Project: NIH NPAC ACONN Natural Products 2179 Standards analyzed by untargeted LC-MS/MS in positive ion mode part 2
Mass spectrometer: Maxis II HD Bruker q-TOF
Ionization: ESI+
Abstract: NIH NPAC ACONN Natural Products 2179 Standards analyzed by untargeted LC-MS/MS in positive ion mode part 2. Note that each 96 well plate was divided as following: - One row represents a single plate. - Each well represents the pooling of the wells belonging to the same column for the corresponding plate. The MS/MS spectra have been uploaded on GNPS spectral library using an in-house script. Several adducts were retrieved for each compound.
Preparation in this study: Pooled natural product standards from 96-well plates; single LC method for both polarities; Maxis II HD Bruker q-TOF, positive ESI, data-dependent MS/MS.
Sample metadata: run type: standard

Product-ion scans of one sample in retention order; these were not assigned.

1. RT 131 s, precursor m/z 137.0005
strong (>30%): 86.004 86.993 95.009 95.999 104.014
medium (5-30%): 77.988 78.992 88.000 95.955 96.991 100.920 106.997 109.971 116.004
weak (<5%): 74.974 79.017 86.039 87.926 105.005 107.991 108.009 116.995

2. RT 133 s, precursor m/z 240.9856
strong (>30%): 84.958 162.972 180.985
medium (5-30%): 93.937 95.010 102.970 120.980 134.982 138.993 147.953 171.001 198.994
weak (<5%): 84.924 116.006 118.942 146.007 152.990 163.944 199.059 199.139 207.048 213.098

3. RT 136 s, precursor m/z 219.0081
strong (>30%): 159.007
medium (5-30%): 97.007 99.002 120.984 125.972 140.995 143.928 143.983 153.923 157.010 158.949 219.010
weak (<5%): 91.054 98.980 104.950 119.999 134.956 144.952 152.967 168.945 175.051 177.018

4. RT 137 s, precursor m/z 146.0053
strong (>30%): 72.937 86.993 95.008 104.012 134.918
medium (5-30%): 70.959 71.928 71.959 86.004 87.997 88.968 90.947 96.922 99.005 106.971 107.003 108.958 110.023 115.872 116.979 135.921 138.932

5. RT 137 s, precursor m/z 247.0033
strong (>30%): 143.011 153.894 159.006 168.917 171.904 186.928 187.002
medium (5-30%): 90.902 99.001 108.911 109.977 125.000 140.996 143.985 168.991 171.980 189.913
weak (<5%): 125.975 127.986 160.012 162.000 204.937

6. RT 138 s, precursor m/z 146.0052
strong (>30%): 70.958 72.937 86.992 90.947 95.009 104.014 108.958
medium (5-30%): 71.957 74.012 76.996 77.987 86.003 88.969 89.971 96.000 108.014 114.992 116.005 116.909 118.908 125.965 134.919

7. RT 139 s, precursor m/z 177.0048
strong (>30%): 86.003 95.008 104.013
medium (5-30%): 86.995 87.997 96.005 97.003 105.011 108.993 116.006 117.003 118.000 125.011 126.008 146.008 147.006
weak (<5%): 76.997 91.053 106.999 107.989 138.000 174.983

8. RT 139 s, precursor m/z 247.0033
strong (>30%): 143.009 153.893 159.007 168.918 171.904 186.928 187.001
medium (5-30%): 90.902 108.914 125.002 126.924 140.996 143.982 157.009 168.989 171.879 173.902 189.915 204.938
weak (<5%): 87.906 171.978 201.055

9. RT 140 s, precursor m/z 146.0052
strong (>30%): 70.958 86.004 86.992 90.947 95.008 95.996 104.013 116.909 134.920
medium (5-30%): 71.929 72.935 77.000 77.984 88.966 99.004 116.975 123.967 124.992 133.998 135.927 136.920 136.931

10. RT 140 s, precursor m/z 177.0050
strong (>30%): 86.003 95.008 104.014
medium (5-30%): 76.997 86.995 96.005 97.003 105.012 116.006 117.002 117.999 125.011 126.008 146.006
weak (<5%): 87.998 89.981 91.054 106.010 107.000 108.995 119.000 147.004

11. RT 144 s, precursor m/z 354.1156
strong (>30%): 234.076
medium (5-30%): 179.034 219.053 235.079 262.070 294.099
weak (<5%): 151.037 175.066 178.049 180.040 191.058 206.083 211.062 294.949 295.097

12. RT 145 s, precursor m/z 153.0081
strong (>30%): 78.995 97.007 108.989 110.017 118.017 123.008 140.976 141.016
medium (5-30%): 74.932 79.022 90.978 92.009 101.010 104.994 109.010 116.984 122.967 125.993 132.013 138.988 139.003 141.974

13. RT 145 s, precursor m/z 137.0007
strong (>30%): 86.004 86.991 95.008 95.997 104.014 116.006
medium (5-30%): 76.998 77.986 79.003 105.006
weak (<5%): 80.012 83.962 90.058 97.001 99.005 102.002 106.980 107.003 108.008 109.986 118.946 125.008

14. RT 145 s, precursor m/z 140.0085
strong (>30%): 88.992 97.006 99.002 118.999 119.013 124.968
medium (5-30%): 78.996 80.993 92.998 101.993 104.961 106.956 108.990 109.982 110.006 111.006 116.971 120.985 125.973 126.001 127.947

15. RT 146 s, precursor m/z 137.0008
strong (>30%): 86.003 86.992 95.008 95.998
medium (5-30%): 77.987 87.997 90.949 97.003 104.014 116.005 125.009
weak (<5%): 78.021 78.986 80.062 87.925 92.987 95.055 102.950 106.944 108.012 116.151

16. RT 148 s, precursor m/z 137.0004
strong (>30%): 86.004 86.993 95.008 95.998 104.013
medium (5-30%): 76.997 77.987 87.995 116.006
weak (<5%): 72.941 77.924 87.924 94.000 96.985 97.002 99.990 100.987 108.009 114.965 116.990 117.996

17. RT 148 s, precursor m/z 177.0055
strong (>30%): 95.009 104.014
medium (5-30%): 86.002 86.993 96.005 97.004 105.012 116.006 117.003 117.998 125.010 147.006
weak (<5%): 76.996 77.991 87.998 98.993 107.998 108.992 126.008 146.010 174.985

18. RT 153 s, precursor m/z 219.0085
strong (>30%): 159.006
medium (5-30%): 92.973 97.013 98.997 110.008 122.985 123.036 141.003 143.982 144.970 145.980 153.921 158.954 219.006
weak (<5%): 78.999 125.974 134.955 144.084 155.971 161.000 168.943 200.998

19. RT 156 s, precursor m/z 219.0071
strong (>30%): 159.007
medium (5-30%): 97.008 128.007 140.995 143.981 158.949
weak (<5%): 89.998 99.001 122.984 125.972 127.969 129.002 142.003 143.934 145.101 155.977 157.012 160.945 161.153 168.963 189.007

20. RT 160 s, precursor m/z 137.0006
strong (>30%): 77.987 86.993 95.009 95.998 104.014
medium (5-30%): 76.997 78.014 86.003 86.020 94.965 102.952 116.005 125.011
weak (<5%): 86.967 87.932 87.994 88.992 95.112 97.001 105.015 118.995 120.961

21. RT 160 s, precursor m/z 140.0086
strong (>30%): 97.005 99.003 124.967
medium (5-30%): 78.993 80.992 88.990 93.983 101.993 106.990 109.971 110.981 117.013 118.017 119.014 120.960 122.947 122.982 125.003 125.957 127.989 131.999
weak (<5%): 110.007

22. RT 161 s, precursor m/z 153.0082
strong (>30%): 78.994 97.007 141.016
medium (5-30%): 88.992 90.943 90.981 104.995 106.976 108.987 109.009 110.018 115.019 116.966 123.009 127.001 136.931 140.979 141.987
weak (<5%): 79.022 120.990 124.001 132.010

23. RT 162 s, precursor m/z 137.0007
strong (>30%): 86.003 86.991 95.009 95.998 104.014
medium (5-30%): 71.003 74.980 77.988 87.997 97.001 102.951 108.012 109.982 116.005 125.010
weak (<5%): 86.024 87.928 100.007 105.003 107.005 109.012 118.939

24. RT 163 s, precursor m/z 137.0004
strong (>30%): 86.992 95.008 95.998
medium (5-30%): 76.998 77.986 79.021 86.003 87.993 99.005 104.014 107.990 116.007
weak (<5%): 78.008 78.995 87.928 96.974 97.008 105.005 106.010 108.010 120.964 125.012

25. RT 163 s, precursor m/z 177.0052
strong (>30%): 86.002 95.008 96.006 104.014
medium (5-30%): 76.996 77.988 86.997 87.996 97.004 105.013 116.006 117.003 118.000 125.012 126.008 146.008 147.006
weak (<5%): 91.054 98.004 106.011 107.997 109.987

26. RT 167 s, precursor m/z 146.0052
strong (>30%): 86.990 90.948 95.008 104.014 134.919
medium (5-30%): 70.956 78.016 78.991 86.003 87.893 95.100 95.997 105.003 106.977 107.002 108.955 116.008 116.979 118.911 125.010 126.006 136.919

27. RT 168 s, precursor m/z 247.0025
strong (>30%): 143.011 143.982 153.893 159.006 168.990 171.903 186.927 187.002
medium (5-30%): 90.903 108.912 109.971 125.001 125.971 126.924 135.924 140.995 142.986 168.918 189.913 204.937
weak (<5%): 144.935 168.968

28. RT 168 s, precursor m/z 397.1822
strong (>30%): 83.048 133.063 165.057 173.094 219.100 221.081 261.116
medium (5-30%): 84.049 105.067 109.064 121.068 128.063 129.072 137.057 145.100 147.045 147.076 195.064 197.097 201.088 203.058 279.125

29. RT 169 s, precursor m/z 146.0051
strong (>30%): 86.994 90.947 95.007 104.013 108.959
medium (5-30%): 70.958 72.936 76.997 77.986 83.963 87.907 88.967 90.910 95.998 116.910 117.975 119.934 125.966 134.922 135.921 137.920 138.932

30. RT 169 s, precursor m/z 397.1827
strong (>30%): 83.047 103.059 125.019 165.056 173.094 221.080 261.069 319.110
medium (5-30%): 105.069 135.085 136.110 143.085 148.125 169.100 172.089 175.078 191.106 197.118 199.108 215.122 258.105 277.112
